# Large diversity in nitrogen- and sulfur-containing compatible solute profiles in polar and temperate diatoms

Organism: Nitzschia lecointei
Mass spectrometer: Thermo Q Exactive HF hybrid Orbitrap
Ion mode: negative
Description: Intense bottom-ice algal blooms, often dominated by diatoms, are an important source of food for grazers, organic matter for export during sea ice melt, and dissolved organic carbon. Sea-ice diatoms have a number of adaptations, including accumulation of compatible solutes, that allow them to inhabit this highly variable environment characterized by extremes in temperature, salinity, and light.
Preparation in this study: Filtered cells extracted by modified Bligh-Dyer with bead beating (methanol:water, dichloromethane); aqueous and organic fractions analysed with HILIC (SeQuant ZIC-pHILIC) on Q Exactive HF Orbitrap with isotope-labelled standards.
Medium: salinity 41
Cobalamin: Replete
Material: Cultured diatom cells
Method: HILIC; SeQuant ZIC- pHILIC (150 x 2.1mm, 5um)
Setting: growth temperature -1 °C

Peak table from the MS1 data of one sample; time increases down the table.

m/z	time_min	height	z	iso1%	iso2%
363.182	1.91	5.2e5	-	-	-
186.154	1.91	3.8e5	-	-	-
245.155	1.91	3.6e5	-	-	-
61.027	1.91	3.0e5	-	-	-
335.224	1.91	2.4e5	-	-	-
253.145	1.91	2.0e5	-	-	-
305.176	1.91	1.8e5	-	-	-
353.234	1.91	1.4e5	-	-	-
169.123	1.91	1.4e5	-	-	-
315.254	1.92	6.7e5	-	-	-
173.118	1.92	4.1e5	-	-	-
233.118	1.92	3.2e5	-	-	-
321.171	1.92	1.4e5	-	-	-
235.134	1.92	1.4e5	-	-	-
187.134	1.94	2.1e5	-	-	-
249.150	1.94	1.8e5	-	-	-
213.149	1.94	1.7e5	-	-	-
412.198	1.94	1.4e5	-	-	-
275.129	1.94	1.2e5	-	-	-
136.051	1.94	1.2e5	-	-	-
164.035	1.94	1.2e5	-	-	-
313.239	1.95	4.5e5	-	-	-
499.223	1.95	3.6e5	-	-	-
243.197	1.95	3.2e5	-	-	-
281.176	1.95	3.0e5	-	-	-
283.192	1.95	2.9e5	-	-	-
105.045	1.95	2.5e5	-	-	-
589.234	1.95	2.1e5	-	-	-
145.051	1.95	2.1e5	-	-	-
293.140	1.95	1.9e5	-	-	-
60.973	1.95	1.5e5	-	-	-
354.234	1.95	1.4e5	-	-	-
233.155	1.95	1.4e5	-	-	-
345.171	1.95	1.3e5	-	-	-
221.118	1.97	4.5e5	-	-	-
323.187	1.97	3.6e5	-	-	-
285.208	1.97	2.1e5	-	-	-
428.193	1.97	1.9e5	-	-	-
102.055	1.97	1.8e5	-	-	-
181.087	1.97	8.9e4	-	-	-
366.201	2.00	4.4e5	-	-	-
199.134	2.00	4.4e5	-	-	-
177.091	2.00	3.2e5	-	-	-
60.979	2.00	2.3e5	-	-	-
361.166	2.00	1.1e5	-	-	-
215.074	2.01	3.6e5	-	-	-
99.925	2.01	2.9e5	-	-	-
331.250	2.01	2.3e5	-	-	-
159.102	2.01	2.2e5	-	-	-
165.019	2.03	3.1e5	-	-	-
307.156	2.03	1.1e5	-	-	-
207.102	2.04	6.4e5	-	-	-
112.984	2.04	5.5e5	-	-	-
327.218	2.04	4.7e5	-	-	-
213.964	2.04	3.0e5	-	-	-
297.171	2.04	1.9e5	-	-	-
291.161	2.04	1.3e5	-	-	-
259.134	2.04	1.3e5	-	-	-
621.223	2.04	1.2e5	-	-	-
277.145	2.06	5.1e5	-	-	-
283.155	2.06	3.7e5	-	-	-
310.211	2.06	2.6e5	-	-	-
127.112	2.06	1.5e5	-	-	-
117.018	2.06	1.1e5	-	-	-
215.165	2.07	1.9e5	-	-	-
339.182	2.07	1.7e5	-	-	-
296.159	2.07	1.4e5	-	-	-
73.028	2.07	1.4e5	-	-	-
145.051	2.09	6.9e5	-	-	-
105.045	2.09	6.5e5	-	-	-
120.056	2.09	6.2e5	-	-	-
130.040	2.09	5.8e5	-	-	-
131.035	2.09	5.6e5	-	-	-
121.051	2.09	4.8e5	-	-	-
65.013	2.09	4.4e5	-	-	-
118.040	2.09	4.2e5	-	-	-
157.051	2.09	3.9e5	-	-	-
133.051	2.09	3.7e5	-	-	-
123.055	2.09	3.4e5	-	-	-
150.066	2.09	3.4e5	-	-	-
171.067	2.09	3.1e5	-	-	-
163.062	2.09	3.1e5	-	-	-
134.035	2.09	2.7e5	-	-	-
136.051	2.09	2.6e5	-	-	-
95.024	2.09	1.4e5	-	-	-
100.039	2.09	1.2e5	-	-	-
118.903	2.10	5.0e5	-	-	-
61.004	2.10	3.9e5	-	-	-
213.074	2.10	2.8e5	-	-	-
205.123	2.10	2.5e5	-	-	-
295.155	2.12	6.8e5	-	-	-
82.029	2.12	2.1e5	-	-	-
167.071	2.12	1.9e5	-	-	-
141.091	2.12	1.2e5	-	-	-
116.906	2.13	4.7e5	-	-	-
233.118	2.13	3.9e5	-	-	-
379.177	2.13	2.6e5	-	-	-
195.102	2.13	2.4e5	-	-	-
193.087	2.13	2.2e5	-	-	-
185.118	2.13	2.1e5	-	-	-
125.096	2.13	1.8e5	-	-	-
149.096	2.13	1.4e5	-	-	-
145.086	2.15	3.7e5	-	-	-
251.129	2.15	3.7e5	-	-	-
169.086	2.15	1.9e5	-	-	-
84.008	2.15	1.5e5	-	-	-
101.023	2.15	1.1e5	-	-	-
623.238	2.17	4.4e5	-	-	-
71.013	2.17	1.5e5	-	-	-
235.121	2.17	1.2e5	-	-	-
109.941	2.17	7.6e4	-	-	-
60.973	2.18	1.9e5	-	-	-
100.984	2.18	1.2e5	-	-	-
157.012	2.18	9.7e4	-	-	-
137.023	2.20	2.2e5	-	-	-
428.193	2.20	2.2e5	-	-	-
209.118	2.20	1.8e5	-	-	-
167.057	2.20	9.9e4	-	-	-
381.192	2.21	5.5e5	1	28	-
181.086	2.21	5.3e5	-	-	-
180.033	2.21	3.1e5	-	-	-
129.055	2.21	2.8e5	-	-	-
329.234	2.21	2.3e5	-	-	-
624.242	2.21	1.9e5	-	-	-
89.042	2.21	1.8e5	-	-	-
171.011	2.23	4.1e5	-	-	-
325.185	2.23	2.1e5	-	-	-
61.005	2.23	1.9e5	-	-	-
157.086	2.23	1.3e5	-	-	-
367.213	2.24	5.9e5	-	-	-
242.176	2.26	4.5e5	-	-	-
227.459	2.26	1.8e5	-	-	-
171.102	2.28	6.7e5	-	-	-
239.129	2.28	4.0e5	-	-	-
383.096	2.29	5.3e5	-	-	-
61.027	2.29	3.2e5	-	-	-
132.056	2.32	7.0e5	-	-	-
92.024	2.32	6.6e5	-	-	-
65.013	2.32	6.2e5	-	-	-
145.051	2.32	5.5e5	-	-	-
121.051	2.32	3.8e5	-	-	-
136.051	2.32	3.5e5	-	-	-
163.062	2.32	3.2e5	-	-	-
147.067	2.32	3.1e5	-	-	-
111.055	2.32	2.7e5	-	-	-
171.067	2.32	2.6e5	-	-	-
159.067	2.32	2.5e5	-	-	-
138.019	2.32	2.3e5	-	-	-
110.035	2.32	2.3e5	-	-	-
124.051	2.32	2.2e5	-	-	-
154.086	2.32	2.1e5	-	-	-
65.997	2.32	2.1e5	-	-	-
133.051	2.32	1.9e5	-	-	-
637.264	2.32	1.8e5	-	-	-
122.035	2.32	1.7e5	-	-	-
95.024	2.32	1.6e5	-	-	-
107.024	2.32	1.5e5	-	-	-
227.463	2.32	1.5e5	-	-	-
97.040	2.32	9.3e4	-	-	-
325.202	2.32	7.8e4	-	-	-
82.040	2.35	6.3e5	-	-	-
68.013	2.35	3.4e5	-	-	-
81.045	2.35	3.0e5	-	-	-
153.055	2.35	2.0e5	-	-	-
138.066	2.35	1.8e5	-	-	-
187.134	2.35	1.4e5	-	-	-
74.993	2.37	1.9e5	-	-	-
163.076	2.37	1.7e5	-	-	-
61.003	2.38	4.0e5	-	-	-
109.941	2.38	1.3e5	-	-	-
206.163	2.38	1.1e5	-	-	-
146.024	2.38	9.8e4	-	-	-
93.033	2.40	3.8e5	-	-	-
167.071	2.40	1.9e5	-	-	-
185.081	2.40	1.3e5	-	-	-
60.967	2.41	5.7e5	-	-	-
131.070	2.41	3.5e5	-	-	-
61.017	2.41	2.4e5	-	-	-
169.008	2.41	2.3e5	-	-	-
189.113	2.41	1.5e5	-	-	-
111.044	2.41	1.3e5	-	-	-
61.010	2.43	1.4e5	-	-	-
239.140	2.43	1.0e5	-	-	-
149.076	2.43	1.0e5	-	-	-
383.208	2.45	6.0e5	1	26	-
60.979	2.45	3.2e5	-	-	-
115.039	2.45	2.5e5	-	-	-
323.150	2.45	8.8e4	-	-	-
61.115	2.46	5.4e5	-	-	-
135.044	2.46	3.4e5	-	-	-
146.965	2.46	2.0e5	-	-	-
311.150	2.46	1.7e5	-	-	-
639.233	2.46	1.4e5	-	-	-
238.128	2.46	8.7e4	-	-	-
499.256	2.48	4.0e5	-	-	-
116.933	2.48	3.9e5	-	-	-
60.979	2.48	1.6e5	-	-	-
293.140	2.48	1.2e5	-	-	-
71.013	2.49	1.4e5	-	-	-
349.202	2.51	7.1e5	1	26	-
